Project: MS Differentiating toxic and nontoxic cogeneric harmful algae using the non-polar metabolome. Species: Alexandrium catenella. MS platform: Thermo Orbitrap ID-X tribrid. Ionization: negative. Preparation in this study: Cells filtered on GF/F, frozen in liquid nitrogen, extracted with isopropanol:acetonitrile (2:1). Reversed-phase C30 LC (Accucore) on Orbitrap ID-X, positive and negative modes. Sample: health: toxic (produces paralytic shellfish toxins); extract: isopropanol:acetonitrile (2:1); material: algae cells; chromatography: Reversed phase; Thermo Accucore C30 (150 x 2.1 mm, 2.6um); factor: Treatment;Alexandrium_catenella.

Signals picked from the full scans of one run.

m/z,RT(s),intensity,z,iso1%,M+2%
967.689,398,1.3e5,-,-,-
1040.606,398,1.3e5,-,-,-
1025.587,398,1.2e5,-,-,-
685.562,398,1.2e5,-,-,-
531.011,398,1.0e5,-,-,-
771.615,398,9.4e4,-,-,-
1197.526,398,8.9e4,1,76,-
231.932,399,1.5e5,-,-,-
170.833,399,1.4e5,-,-,-
1025.732,399,1.3e5,1,63,-
713.557,399,1.2e5,-,-,-
1437.887,399,1.1e5,1,80,-
415.001,399,1.1e5,-,-,-
168.836,399,1.1e5,-,-,-
1149.762,399,1.0e5,1,93,-
172.830,399,9.4e4,-,-,-
695.547,399,8.4e4,-,-,-
1073.731,399,3.3e5,1,70,-
979.728,399,1.5e5,1,73,-
1719.974,399,1.4e5,-,-,-
879.492,399,1.3e5,-,-,-
1005.597,399,1.3e5,1,49,-
1192.862,399,1.2e5,1,88,-
1281.831,399,1.1e5,-,-,-
987.715,399,1.0e5,-,-,-
1202.651,399,8.4e4,-,-,-
898.691,399,8.2e4,-,-,-
825.662,400,4.9e5,1,53,13
1099.746,400,4.8e5,1,73,-
1078.710,400,3.8e5,1,89,19
1256.809,400,3.4e5,1,71,29
1079.714,400,2.5e5,1,30,-
173.435,400,1.5e5,-,-,-
481.013,400,9.3e4,-,-,-
968.692,400,9.3e4,-,-,-
1268.842,400,8.5e4,-,-,-
816.563,401,4.7e5,1,39,-
197.808,401,4.6e5,-,-,-
811.464,401,3.8e5,-,-,-
195.811,401,3.4e5,-,-,-
